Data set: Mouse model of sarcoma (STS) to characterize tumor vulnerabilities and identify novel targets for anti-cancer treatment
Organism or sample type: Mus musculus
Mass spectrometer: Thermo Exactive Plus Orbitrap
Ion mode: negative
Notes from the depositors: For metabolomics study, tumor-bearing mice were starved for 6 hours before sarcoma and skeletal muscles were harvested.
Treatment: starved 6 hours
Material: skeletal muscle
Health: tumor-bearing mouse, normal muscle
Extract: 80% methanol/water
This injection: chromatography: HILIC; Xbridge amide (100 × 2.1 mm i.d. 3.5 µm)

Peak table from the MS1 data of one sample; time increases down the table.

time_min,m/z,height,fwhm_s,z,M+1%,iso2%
8.03,296.052,6.9e4,6,-,-,-
8.03,229.023,6.5e4,12,-,-,-
8.03,230.115,4.5e4,6,-,-,-
8.03,219.978,4.3e4,12,-,-,-
8.03,213.049,4.3e4,7,-,-,-
8.03,262.024,3.9e4,7,-,-,-
8.03,142.016,3.5e4,8,-,-,-
8.03,215.010,2.9e4,70,-,-,-
8.03,202.003,2.4e4,5,-,-,-
8.03,239.968,2.3e4,5,-,-,-
8.03,116.007,1.7e4,21,-,-,-
8.03,257.087,1.6e4,5,-,-,-
8.05,387.118,2.4e5,7,1,14,-
8.05,114.020,1.8e5,8,-,-,-
8.05,431.192,1.5e5,6,-,-,-
8.05,161.057,1.4e5,6,-,-,-
8.05,342.140,8.9e4,6,-,-,-
8.05,320.158,8.5e4,5,-,-,-
8.05,111.020,8.1e4,23,-,-,-
8.05,415.220,7.7e4,8,-,-,-
8.05,304.188,7.4e4,4,-,-,-
8.05,259.971,6.3e4,16,-,-,-
8.05,236.031,6.2e4,6,-,-,-
8.05,251.005,4.7e4,8,-,-,-
8.05,301.113,3.9e4,5,-,-,-
8.05,481.092,2.7e4,5,-,-,-
8.05,523.057,2.6e4,5,-,-,-
8.05,281.249,2.6e4,27,-,-,-
8.05,558.217,2.1e4,5,-,-,-
8.05,296.125,1.9e4,5,-,-,-
8.05,281.031,1.7e4,8,-,-,-
8.07,196.070,2.0e5,6,-,-,-
8.07,294.047,1.8e5,7,-,-,-
8.07,349.185,1.8e5,5,-,-,-
8.07,315.108,1.7e5,6,-,-,-
8.07,157.062,1.3e5,7,-,-,-
8.07,132.080,1.1e5,7,-,-,-
8.07,256.091,1.1e5,6,-,-,-
8.07,175.086,9.9e4,7,-,-,-
8.07,333.215,9.5e4,4,-,-,-
8.07,418.149,8.5e4,5,-,-,-
8.07,487.178,7.5e4,7,-,-,-
8.07,202.083,7.5e4,8,-,-,-
8.07,506.166,7.2e4,6,-,-,-
8.07,556.166,6.7e4,5,-,-,-
8.07,446.152,3.9e4,6,-,-,-
8.07,310.021,3.3e4,6,-,-,-
8.07,332.078,3.1e4,6,-,-,-
8.07,324.124,3.0e4,5,-,-,-
8.07,198.983,2.6e4,19,-,-,-
8.07,453.176,2.5e4,9,-,-,-
8.07,593.311,2.4e4,5,-,-,-
8.07,300.143,2.3e4,5,-,-,-
8.07,447.063,2.2e4,5,-,-,-
8.07,585.149,2.1e4,6,-,-,-
8.07,140.006,1.8e4,5,-,-,-
8.07,176.944,1.7e4,20,-,-,-
8.09,516.205,1.3e5,5,1,24,-
8.09,158.119,1.1e5,6,-,-,-
8.09,162.077,7.8e4,6,-,-,-
8.09,441.103,7.4e4,11,-,-,-
8.09,482.128,5.9e4,7,-,-,-
8.09,299.138,3.5e4,6,-,-,-
8.09,473.163,2.8e4,9,-,-,-
8.09,153.028,2.7e4,8,-,-,-
8.09,219.099,2.7e4,5,-,-,-
8.09,212.044,2.4e4,5,-,-,-
8.09,181.048,2.1e4,5,-,-,-
8.09,141.009,1.5e4,7,-,-,-
8.11,221.067,2.4e5,7,1,9,-
8.11,401.131,1.7e5,7,-,-,-
8.11,399.200,5.7e4,9,-,-,-
8.11,493.167,4.6e4,6,-,-,-
8.11,281.088,3.0e4,5,-,-,-
8.11,263.077,2.7e4,5,-,-,-
8.11,116.935,1.7e4,29,-,-,-
8.11,241.217,1.4e4,19,-,-,-
8.11,275.945,1.2e4,7,-,-,-
8.13,321.131,1.8e5,7,1,13,-
8.13,178.960,8.4e4,23,-,-,-
8.13,217.989,3.2e4,13,-,-,-
8.13,433.147,3.0e4,5,-,-,-
8.13,243.048,2.4e4,6,-,-,-
8.13,152.044,2.1e4,21,-,-,-
8.13,277.057,2.0e4,9,-,-,-
8.13,243.966,1.4e4,15,-,-,-
8.13,170.057,1.2e4,11,-,-,-
8.13,120.017,1.1e4,16,-,-,-
8.13,171.020,1.1e4,22,-,-,-
8.15,122.969,1.6e5,10,-,-,-
8.15,356.579,1.1e5,7,2,33,-
8.15,113.024,7.5e4,6,-,-,-
8.15,601.140,7.5e4,10,-,-,-
8.15,254.959,6.5e4,23,-,-,-
8.15,369.022,6.4e4,36,-,-,-
8.15,238.982,5.3e4,41,-,-,-
8.15,188.068,4.8e4,6,-,-,-
8.15,241.060,3.9e4,18,-,-,-
8.15,511.107,3.7e4,7,-,-,-
8.15,714.169,3.4e4,4,-,-,-
8.15,175.947,2.4e4,20,-,-,-
8.15,419.108,1.6e4,11,-,-,-
8.15,123.902,1.5e4,25,-,-,-
8.15,292.915,1.3e4,13,-,-,-
8.15,220.179,1.2e4,18,-,-,-
8.17,367.066,1.0e5,7,-,-,-
8.17,254.913,6.5e4,9,-,-,-
8.17,196.895,5.5e4,9,-,-,-
8.17,313.152,4.0e4,9,-,-,-
8.17,311.110,3.8e4,5,-,-,-
8.17,466.124,3.7e4,6,-,-,-
8.17,115.040,3.2e4,15,-,-,-
8.17,254.088,2.5e4,5,-,-,-
8.17,357.178,2.4e4,5,-,-,-
8.17,202.939,2.1e4,11,-,-,-
8.17,429.021,1.9e4,6,-,-,-
8.17,272.100,1.7e4,7,-,-,-
8.17,137.025,1.4e4,16,-,-,-
8.19,221.012,3.3e5,6,1,15,-
8.19,168.991,3.1e5,7,-,-,-
8.19,138.980,2.8e5,7,-,-,-
8.19,367.106,2.8e5,5,-,-,-
8.19,132.030,2.6e5,9,-,-,-
8.19,177.041,2.0e5,6,-,-,-
8.19,261.047,2.0e5,6,1,16,-
8.19,129.019,2.0e5,7,-,-,-
8.19,215.033,1.7e5,6,-,-,-
8.19,320.075,1.6e5,7,-,-,-
8.19,321.069,1.6e5,6,1,25,17
8.19,280.036,1.4e5,14,-,-,-
8.19,337.046,1.3e5,6,-,-,-
8.19,143.035,1.2e5,7,-,-,-
8.19,226.996,1.0e5,7,-,-,-
8.19,246.950,9.1e4,6,-,-,-
8.19,145.098,8.9e4,6,-,-,-
8.19,101.024,8.5e4,12,-,-,-
8.19,310.126,7.9e4,5,-,-,-
8.19,217.012,7.7e4,6,-,-,-
8.19,325.125,7.7e4,6,-,-,-
8.19,285.019,7.3e4,6,-,-,-
8.19,219.049,6.4e4,6,-,-,-
8.19,314.989,6.3e4,6,-,-,-
8.19,166.975,5.8e4,7,-,-,-
8.19,192.991,5.6e4,6,-,-,-
8.19,312.109,5.4e4,5,-,-,-
8.19,268.984,5.3e4,9,-,-,-
8.19,165.040,5.0e4,13,-,-,-
8.19,281.005,4.3e4,7,-,-,-
8.19,281.070,4.1e4,6,-,-,-
8.19,303.083,4.1e4,6,-,-,-
8.19,183.027,4.0e4,6,-,-,-
8.19,110.985,3.9e4,5,-,-,-
8.19,123.009,3.7e4,6,-,-,-
8.19,241.031,3.6e4,6,-,-,-
8.19,342.057,3.6e4,6,-,-,-
8.19,336.888,3.6e4,10,-,-,-
8.19,278.982,3.5e4,5,-,-,-
8.19,314.980,3.3e4,5,-,-,-
8.19,240.000,3.3e4,38,-,-,-
8.19,353.507,3.3e4,6,-,-,-
8.19,467.229,3.2e4,6,-,-,-
8.19,283.041,2.9e4,6,-,-,-
8.19,279.013,2.7e4,6,-,-,-
8.19,281.053,2.7e4,6,-,-,-
8.19,221.984,2.5e4,10,-,-,-
8.19,131.035,2.5e4,11,-,-,-
8.19,325.185,2.4e4,11,-,-,-
8.19,247.043,2.4e4,5,-,-,-
8.19,332.108,2.3e4,5,-,-,-
8.19,375.002,2.3e4,5,-,-,-
8.19,208.083,2.0e4,10,-,-,-
8.19,423.031,1.9e4,39,-,-,-
8.19,226.942,1.9e4,7,-,-,-
8.19,357.104,1.7e4,6,-,-,-
8.21,252.039,1.1e5,10,-,-,-
8.21,227.055,8.0e4,7,-,-,-
8.21,407.118,7.0e4,5,-,-,-
8.21,178.072,6.5e4,7,-,-,-
8.21,219.036,5.6e4,6,-,-,-
8.21,175.025,5.5e4,16,-,-,-
8.21,263.038,5.2e4,6,-,-,-
8.21,235.014,5.1e4,6,-,-,-
8.21,217.030,5.0e4,6,-,-,-
8.21,236.903,4.6e4,9,-,-,-
8.21,362.122,4.3e4,6,-,-,-
8.21,245.028,3.7e4,6,-,-,-
8.21,300.979,3.5e4,5,-,-,-
8.21,334.126,2.9e4,6,-,-,-
8.21,203.030,2.7e4,19,-,-,-
8.21,341.147,2.7e4,6,-,-,-
8.21,286.189,2.6e4,9,-,-,-
8.21,228.064,2.4e4,10,-,-,-
8.21,273.002,2.3e4,6,-,-,-
8.21,207.048,2.2e4,5,-,-,-
8.21,337.000,2.2e4,6,-,-,-
8.21,219.007,2.1e4,21,-,-,-
8.21,226.058,1.9e4,5,-,-,-
8.21,338.067,1.6e4,9,-,-,-
8.21,156.936,1.5e4,11,-,-,-
8.21,241.018,9.7e3,9,-,-,-
8.23,264.109,2.0e5,8,-,-,-
8.23,297.157,1.0e5,6,-,-,-
8.23,211.084,8.0e4,6,-,-,-
8.23,122.985,3.7e4,13,-,-,-
8.23,126.905,3.3e4,16,-,-,-
8.23,362.086,3.1e4,5,-,-,-
8.23,283.029,2.7e4,11,-,-,-
8.23,143.071,2.4e4,20,-,-,-
8.23,265.075,2.2e4,21,-,-,-
8.23,167.039,2.1e4,5,-,-,-
8.23,160.062,1.8e4,5,-,-,-
8.23,234.914,1.6e4,7,-,-,-
8.23,192.018,1.4e4,10,-,-,-
8.23,201.088,1.3e4,6,-,-,-
8.23,528.116,1.2e4,5,-,-,-
8.25,122.970,2.0e5,5,-,-,-
8.25,405.092,5.6e4,8,-,-,-
8.25,284.268,3.5e4,60,-,-,-
8.25,290.068,2.8e4,7,-,-,-
8.25,236.078,2.7e4,8,-,-,-
8.25,274.021,2.6e4,9,-,-,-
8.25,255.110,2.5e4,11,-,-,-
8.25,220.971,1.9e4,8,-,-,-
8.25,100.968,1.3e4,7,-,-,-
8.25,281.040,7.8e3,5,-,-,-
8.25,179.961,7.6e3,8,-,-,-
8.28,250.093,1.1e5,7,-,-,-
8.28,182.059,8.9e4,15,-,-,-
8.28,244.059,5.1e4,13,-,-,-
8.28,392.073,3.0e4,7,-,-,-
8.28,213.100,2.2e4,8,-,-,-
8.28,230.022,2.1e4,11,-,-,-
8.28,388.045,1.5e4,5,-,-,-
8.28,257.089,1.4e4,5,-,-,-
8.28,135.045,1.2e4,15,-,-,-
8.28,247.049,1.2e4,9,-,-,-
8.28,157.994,1.2e4,9,-,-,-
8.28,141.011,9.6e3,5,-,-,-
8.28,368.038,8.2e3,7,-,-,-
8.30,493.168,5.7e4,7,-,-,-
8.30,176.044,5.6e4,11,-,-,-
8.30,227.202,5.6e4,39,-,-,-
8.30,433.147,4.2e4,7,-,-,-
8.30,117.004,3.0e4,9,-,-,-
8.30,155.002,2.7e4,57,-,-,-
8.30,180.941,2.6e4,7,-,-,-
8.30,302.147,2.5e4,5,-,-,-
8.30,299.137,2.2e4,7,-,-,-
8.30,238.911,2.1e4,5,-,-,-
8.30,154.947,2.1e4,8,-,-,-
8.30,214.940,1.8e4,5,-,-,-
8.30,147.041,1.7e4,7,-,-,-
8.30,194.982,1.4e4,7,-,-,-
8.30,278.047,1.4e4,5,-,-,-
8.30,150.002,1.2e4,18,-,-,-
8.30,160.977,1.0e4,8,-,-,-
8.30,192.103,8.5e3,7,-,-,-
8.32,119.017,2.0e5,25,-,-,-
8.32,178.945,5.4e4,10,-,-,-
8.32,172.958,3.8e4,21,-,-,-
8.32,134.973,3.0e4,10,-,-,-
8.32,152.927,2.0e4,8,-,-,-
8.32,227.005,2.0e4,20,-,-,-
8.32,167.983,1.9e4,18,-,-,-
8.32,370.174,1.9e4,5,-,-,-
8.32,200.955,1.8e4,11,-,-,-
8.32,176.949,1.5e4,7,-,-,-
8.32,252.970,1.4e4,14,-,-,-
8.32,145.014,1.4e4,7,-,-,-
8.32,133.019,1.3e4,5,-,-,-
8.32,240.964,1.1e4,5,-,-,-
8.32,256.996,1.1e4,11,-,-,-
8.32,181.010,1.1e4,14,-,-,-
8.32,156.943,9.7e3,5,-,-,-
8.32,163.008,9.4e3,5,-,-,-
8.32,160.019,7.0e3,7,-,-,-
8.34,280.104,1.2e5,8,-,-,-
8.34,382.136,9.6e4,5,-,-,-
8.34,127.001,2.2e4,22,-,-,-
8.34,288.132,1.6e4,6,-,-,-
8.34,178.985,8.8e3,6,-,-,-
8.36,345.059,3.1e5,6,-,-,-
8.36,263.055,1.6e5,6,-,-,-
8.36,274.141,7.8e4,9,-,-,-
8.36,266.088,7.7e4,9,-,-,-
8.36,485.130,6.4e4,8,-,-,-
8.36,573.147,5.4e4,6,-,-,-
8.36,137.036,4.1e4,15,-,-,-
8.36,416.023,2.9e4,43,-,-,-
8.36,360.971,2.1e4,51,-,-,-
8.36,161.013,1.4e4,9,-,-,-
8.36,443.021,1.1e4,5,-,-,-
8.38,473.188,2.1e5,5,-,-,-
8.38,163.099,1.1e5,5,-,-,-
8.38,307.090,8.9e4,6,-,-,-
8.38,122.970,8.4e4,11,-,-,-
8.38,383.089,7.0e4,7,-,-,-
8.38,367.111,6.0e4,6,-,-,-
8.38,207.089,5.0e4,5,-,-,-
8.38,114.936,3.8e4,61,-,-,-
8.38,241.094,3.4e4,6,-,-,-
8.38,164.083,3.0e4,6,-,-,-
8.40,334.126,1.6e5,8,-,-,-
8.40,394.185,5.2e4,11,-,-,-
8.40,185.112,4.2e4,63,-,-,-
8.40,126.056,3.5e4,35,-,-,-
8.42,381.127,1.9e5,8,1,30,-
8.42,397.104,1.6e5,8,1,12,-
8.42,517.194,1.6e5,6,1,11,-
8.42,380.135,1.5e5,7,-,-,-
8.42,422.181,1.1e5,7,-,-,-
8.42,499.144,1.1e5,7,1,13,-
8.42,126.031,9.2e4,70,-,-,-
8.42,151.051,7.3e4,8,-,-,-
8.42,253.130,6.8e4,7,-,-,-
8.42,426.162,4.2e4,7,-,-,-
8.42,169.075,3.5e4,6,-,-,-
8.42,119.811,2.8e4,5,-,-,-
8.42,185.155,2.6e4,55,-,-,-
8.42,119.035,2.0e4,7,-,-,-
8.42,105.019,1.7e4,11,-,-,-
8.42,586.179,1.7e4,7,-,-,-
8.42,521.126,1.6e4,6,-,-,-
8.42,419.083,1.5e4,8,-,-,-
8.42,339.041,1.5e4,11,-,-,-
8.42,118.041,1.2e4,23,-,-,-
8.42,135.051,1.1e4,12,-,-,-
8.42,183.103,9.9e3,37,-,-,-
8.44,323.097,3.1e5,8,1,14,-
8.44,729.271,1.2e5,6,1,29,-
8.44,277.070,1.1e5,8,-,-,-
8.44,339.072,9.9e4,8,-,-,-
8.44,587.163,8.2e4,7,-,-,-
8.44,514.299,7.8e4,6,-,-,-
8.44,375.049,7.6e4,8,-,-,-
8.44,194.057,5.0e4,8,-,-,-
8.44,178.099,4.9e4,5,-,-,-
8.44,113.024,3.5e4,10,-,-,-
8.44,599.197,3.5e4,6,-,-,-
8.44,425.117,3.2e4,11,-,-,-
8.44,523.201,3.1e4,6,-,-,-
8.44,171.066,1.4e4,46,-,-,-
8.46,383.120,2.6e5,6,1,16,-
8.46,601.139,2.5e5,6,1,20,-
8.46,425.130,1.5e5,6,-,-,-
8.46,221.067,1.4e5,6,-,-,-
8.46,217.119,8.7e4,6,-,-,-
8.46,443.141,8.3e4,8,-,-,-
8.46,295.072,8.2e4,10,-,-,-
8.46,260.125,7.6e4,8,-,-,-
8.46,279.095,5.3e4,10,-,-,-
8.46,343.100,5.2e4,10,-,-,-
8.46,301.089,4.1e4,12,-,-,-
8.46,549.166,3.6e4,5,-,-,-
8.46,248.044,3.6e4,8,-,-,-
8.46,143.035,3.4e4,5,-,-,-
8.46,304.229,3.3e4,50,-,-,-
8.46,103.040,3.3e4,62,-,-,-
8.46,172.143,2.8e4,29,-,-,-
8.46,405.102,2.7e4,5,-,-,-
8.46,263.078,2.3e4,5,-,-,-
8.46,364.130,2.3e4,7,-,-,-
8.46,402.117,2.1e4,4,-,-,-
8.46,158.082,1.8e4,53,-,-,-
8.48,239.017,5.0e4,18,-,-,-
8.48,101.024,3.7e4,11,-,-,-
8.48,250.080,3.2e4,7,-,-,-
8.48,402.995,2.9e4,10,-,-,-
8.48,457.051,2.8e4,10,-,-,-
8.48,412.147,2.5e4,5,-,-,-
8.48,339.993,2.4e4,24,-,-,-
8.48,258.182,2.4e4,6,-,-,-
8.48,349.045,2.4e4,24,-,-,-
8.48,317.147,1.5e4,18,-,-,-
8.48,585.165,1.5e4,5,-,-,-
8.48,164.072,1.4e4,26,-,-,-
8.48,479.033,1.3e4,8,-,-,-
8.50,145.062,1.5e5,24,1,7,-
8.50,480.184,1.0e5,6,1,18,-
8.50,161.011,5.5e4,28,-,-,-
8.50,227.202,4.3e4,30,-,-,-
8.50,220.996,3.7e4,55,-,-,-
8.50,294.193,2.7e4,11,-,-,-
8.50,272.173,2.0e4,6,-,-,-
8.50,172.073,2.0e4,14,-,-,-
8.50,101.061,1.7e4,26,-,-,-
8.50,508.013,1.5e4,18,-,-,-
8.50,165.019,1.4e4,12,-,-,-
8.50,387.118,1.3e4,20,-,-,-
8.50,198.101,1.2e4,24,-,-,-
8.50,122.025,1.0e4,23,-,-,-
8.50,149.061,9.8e3,23,-,-,-
8.50,176.943,8.5e3,23,-,-,-
8.50,322.045,8.5e3,21,-,-,-
8.52,302.065,5.0e4,5,-,-,-
8.52,160.016,3.6e4,27,-,-,-
8.52,148.063,3.6e4,8,-,-,-
8.52,118.952,1.8e4,23,-,-,-
8.52,173.009,1.7e4,9,-,-,-
8.52,293.176,1.4e4,24,-,-,-
